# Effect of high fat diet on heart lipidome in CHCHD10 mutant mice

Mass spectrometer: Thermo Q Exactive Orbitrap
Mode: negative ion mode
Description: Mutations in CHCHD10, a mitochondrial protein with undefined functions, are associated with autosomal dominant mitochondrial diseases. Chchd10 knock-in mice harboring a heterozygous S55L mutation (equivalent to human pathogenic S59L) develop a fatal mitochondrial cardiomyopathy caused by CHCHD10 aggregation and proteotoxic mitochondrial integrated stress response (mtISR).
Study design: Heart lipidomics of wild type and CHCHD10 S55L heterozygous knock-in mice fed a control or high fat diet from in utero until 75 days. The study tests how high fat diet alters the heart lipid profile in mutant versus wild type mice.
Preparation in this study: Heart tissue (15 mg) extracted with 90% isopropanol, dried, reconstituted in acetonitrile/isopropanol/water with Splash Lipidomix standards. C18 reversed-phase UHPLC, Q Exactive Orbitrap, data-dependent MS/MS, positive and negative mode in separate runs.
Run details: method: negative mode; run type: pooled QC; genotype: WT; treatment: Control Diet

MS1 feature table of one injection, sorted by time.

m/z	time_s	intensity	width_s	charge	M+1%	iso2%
1518.0906	1175	1.5e5	6	-	-	-
738.5440	1175	1.4e5	9	-	-	-
717.5284	1175	1.2e5	14	-	-	-
296.6879	1175	1.1e5	6	-	-	-
1166.9904	1175	1.1e5	11	-	-	-
1580.1619	1176	8.1e5	14	1	93	-
1512.1353	1176	7.8e5	8	1	81	50
1528.1108	1176	7.5e5	8	1	86	43
736.5701	1176	6.6e5	9	1	54	-
813.5414	1176	3.7e5	8	-	-	-
1452.0756	1176	3.1e5	8	1	84	-
703.5386	1176	2.6e5	9	-	-	-
890.5907	1176	2.2e5	9	-	-	-
937.6306	1176	2.1e5	11	-	-	-
874.5771	1178	6.1e5	11	-	-	-
750.4880	1178	4.9e5	8	-	-	-
1554.1448	1178	4.9e5	12	1	107	73
844.5461	1178	3.9e5	17	1	55	-
746.5736	1178	2.9e5	6	-	-	-
986.6706	1178	2.7e5	8	-	-	-
750.6346	1178	2.0e5	6	-	-	-
1488.1353	1179	6.0e5	9	1	71	-
1381.8559	1179	5.2e5	9	1	68	44
840.6129	1179	4.4e5	8	-	-	-
1562.1501	1179	3.8e5	9	1	75	-
973.6890	1179	3.7e5	14	1	70	-
1380.4718	1179	2.3e5	6	2	83	-
208.1543	1181	7.1e5	11	-	-	-
870.6213	1181	4.3e5	14	-	-	-
208.4051	1181	2.9e5	11	-	-	-
833.2495	1181	2.8e5	8	-	-	-
831.9885	1181	2.8e5	8	-	-	-
946.5840	1181	1.6e5	12	-	-	-
1365.9758	1182	9.4e5	580	-	-	-
832.7139	1182	5.1e5	11	1	50	-
1509.1732	1182	4.5e5	11	1	114	-
962.5674	1182	3.2e5	12	1	48	-
729.5440	1182	3.1e5	9	-	-	-
832.4788	1182	2.9e5	8	-	-	-
1535.1871	1182	2.2e5	12	1	115	-
840.5726	1182	8.0e4	8	-	-	-
916.5705	1184	4.1e5	12	1	63	-
786.6017	1184	3.3e5	9	-	-	-
200.9097	1184	1.8e5	8	-	-	-
584.5263	1186	9.4e5	9	1	46	-
1562.2553	1186	5.6e5	8	1	135	59
804.5540	1186	2.5e5	6	-	-	-
944.7051	1186	2.4e5	6	-	-	-
804.7093	1186	2.3e5	8	-	-	-
1582.1758	1187	8.5e5	8	1	88	40
1355.8411	1187	5.1e5	9	1	46	42
866.6283	1187	4.7e5	18	1	41	-
923.6464	1187	3.4e5	14	-	-	-
601.5160	1187	1.9e5	6	-	-	-
1551.1802	1187	1.6e5	14	-	-	-
1572.9378	1187	1.2e5	8	-	-	-
1553.1997	1189	5.7e5	11	-	-	-
845.6320	1189	1.8e5	6	-	-	-
872.6532	1189	1.0e5	12	-	-	-
862.5579	1190	8.1e5	12	1	51	21
848.5950	1190	3.4e5	12	-	-	-
1537.2021	1190	2.8e5	8	1	50	-
1485.1745	1190	2.5e5	9	1	105	-
769.6207	1192	5.2e5	11	1	38	-
1514.1511	1192	3.9e5	9	1	99	50
1522.1209	1192	3.0e5	9	-	-	-
1579.2130	1192	1.9e5	11	-	-	-
1546.1193	1192	1.9e5	9	1	65	-
913.6291	1192	1.7e5	11	-	-	-
861.7133	1192	1.6e5	11	-	-	-
1520.1025	1192	1.3e5	25	-	-	-
856.5491	1192	1.3e5	6	-	-	-
857.5666	1192	1.2e5	12	-	-	-
981.6560	1192	1.2e5	6	-	-	-
764.5593	1193	9.0e5	15	1	54	-
1237.7589	1193	7.7e5	35	-	-	-
866.5913	1193	6.9e5	15	1	63	-
819.6156	1193	3.6e5	14	-	-	-
1263.0716	1193	3.5e5	6	1	86	43
842.6292	1193	3.4e5	11	1	67	-
836.5435	1193	3.3e5	12	1	41	-
1511.1892	1193	3.1e5	9	1	57	35
613.5154	1193	3.0e5	14	-	-	-
892.6062	1193	2.8e5	15	1	55	-
1261.7648	1193	2.7e5	19	-	-	-
1173.7346	1193	1.9e5	12	1	65	-
886.5570	1193	1.9e5	9	-	-	-
847.6963	1193	1.9e5	12	-	-	-
798.5849	1193	1.9e5	9	-	-	-
1454.0939	1193	1.7e5	6	1	75	-
794.5344	1195	8.5e5	8	1	63	-
897.6334	1195	8.1e5	14	1	47	15
535.5195	1195	7.9e5	11	1	31	-
722.6056	1195	6.4e5	12	1	53	-
926.6095	1195	5.1e5	15	1	57	-
868.6047	1195	4.6e5	15	-	-	-
875.6136	1195	3.3e5	15	1	36	-
581.1580	1195	2.6e5	12	-	-	-
681.5224	1195	1.7e5	9	-	-	-
1331.0961	1195	1.6e5	6	1	112	-
811.5238	1196	2.4e5	12	-	-	-
890.6296	1196	1.9e5	7	1	53	-
879.5484	1196	1.4e5	9	-	-	-
586.4965	1196	1.4e5	11	-	-	-
675.5357	1196	1.3e5	9	-	-	-
628.5528	1198	3.5e5	11	1	35	-
625.5526	1198	2.6e5	11	1	36	-
1262.7695	1198	2.1e5	17	1	40	-
760.5657	1198	2.0e5	9	-	-	-
858.5330	1198	1.8e5	17	-	-	-
645.5416	1198	1.8e5	13	-	-	-
598.4661	1198	1.7e5	11	-	-	-
614.5196	1198	1.5e5	14	-	-	-
722.5505	1199	3.3e5	9	1	69	-
896.6395	1199	2.9e5	11	-	-	-
1313.0855	1199	1.6e5	11	1	105	-
1504.1094	1199	1.3e5	6	-	-	-
747.5165	1199	1.2e5	21	-	-	-
271.0457	1199	1.2e5	57	-	-	-
825.6047	1201	7.1e5	9	1	48	20
843.5367	1201	1.1e5	26	-	-	-
871.5720	1201	8.2e4	5	-	-	-
861.5411	1202	4.2e5	10	-	-	-
839.5585	1202	3.9e5	12	1	37	-
1238.7671	1202	3.7e5	24	-	-	-
1554.1248	1202	3.1e5	6	1	107	58
1135.7198	1202	2.4e5	15	1	48	-
963.6432	1202	1.9e5	9	1	54	-
1564.1655	1202	1.6e5	9	1	124	-
874.5585	1202	1.5e5	9	-	-	-
1561.2037	1202	1.3e5	7	1	67	-
1506.1258	1202	9.6e4	6	-	-	-
639.5318	1204	4.9e5	9	1	36	-
918.6597	1204	4.6e5	10	1	59	-
912.5357	1204	2.1e5	9	1	68	-
906.6292	1204	1.9e5	13	-	-	-
612.5128	1204	1.3e5	9	-	-	-
876.4860	1204	1.2e5	6	-	-	-
1570.1168	1204	1.1e5	10	1	60	82
777.6371	1204	1.0e5	6	-	-	-
819.5354	1204	8.3e4	12	-	-	-
786.5270	1205	2.8e5	10	1	38	-
1247.3093	1205	2.8e5	9	1	102	-
715.5763	1205	1.8e5	9	1	43	-
601.5152	1205	1.5e5	6	1	41	-
803.5175	1205	1.1e5	13	1	78	-
1199.7927	1205	1.1e5	7	-	-	-
1496.1045	1205	1.0e5	9	-	-	-
934.6557	1205	9.8e4	10	-	-	-
1264.2991	1205	9.2e4	7	-	-	-
906.5183	1205	9.0e4	9	-	-	-
650.9502	1205	8.5e4	64	-	-	-
1548.1336	1205	8.5e4	9	-	-	-
1553.1234	1205	8.1e4	6	-	-	-
859.5277	1205	8.1e4	19	-	-	-
851.5639	1205	8.0e4	16	-	-	-
380.2712	1205	7.9e4	12	-	-	-
1522.1206	1207	5.5e5	9	1	106	64
782.5693	1207	2.7e5	10	1	52	-
842.5321	1207	2.4e5	25	-	-	-
1512.1000	1207	2.2e5	9	1	81	47
1544.1037	1207	2.1e5	10	1	69	-
744.6111	1207	2.0e5	13	-	-	-
1532.1622	1207	2.0e5	12	1	102	41
1497.1097	1207	1.7e5	7	1	81	63
1538.1155	1207	1.2e5	12	1	95	-
1516.1304	1207	1.1e5	9	-	-	-
1464.1017	1207	1.0e5	6	1	130	-
1503.1819	1207	9.3e4	7	1	59	-
767.6047	1207	8.4e4	4	-	-	-
1490.1159	1208	5.8e5	9	1	91	46
829.5340	1208	4.1e5	12	1	41	-
931.6392	1208	2.9e5	12	1	60	27
828.5182	1208	2.3e5	10	-	-	-
820.5474	1208	2.0e5	13	1	34	-
824.6186	1208	1.2e5	12	-	-	-
473.2824	1208	1.1e5	37	-	-	-
1521.1076	1208	8.7e4	10	-	-	-
908.6387	1209	7.0e5	11	1	67	-
892.6435	1209	5.0e5	12	1	53	-
868.6443	1209	3.3e5	12	1	55	-
807.5490	1209	2.7e5	6	1	68	-
880.5310	1209	2.5e5	12	1	60	-
802.5168	1209	1.8e5	10	-	-	-
874.5104	1209	1.8e5	9	1	49	-
1179.7842	1209	1.1e5	9	1	44	-
1008.7202	1209	8.5e4	12	1	51	-
976.6956	1211	2.9e5	10	1	57	27
760.5655	1211	2.9e5	10	1	59	-
844.4815	1211	1.1e5	9	-	-	-
791.5782	1211	9.2e4	27	-	-	-
688.5290	1211	8.5e4	9	-	-	-
714.5451	1213	3.7e5	9	1	44	12
807.5949	1213	2.1e5	8	-	-	-
873.6381	1213	1.4e5	20	-	-	-
890.6411	1213	1.4e5	10	1	54	-
885.5499	1213	1.1e5	19	-	-	-
810.5284	1213	1.1e5	27	-	-	-
943.6715	1213	8.7e4	8	-	-	-
1547.1858	1213	8.1e4	9	-	-	-
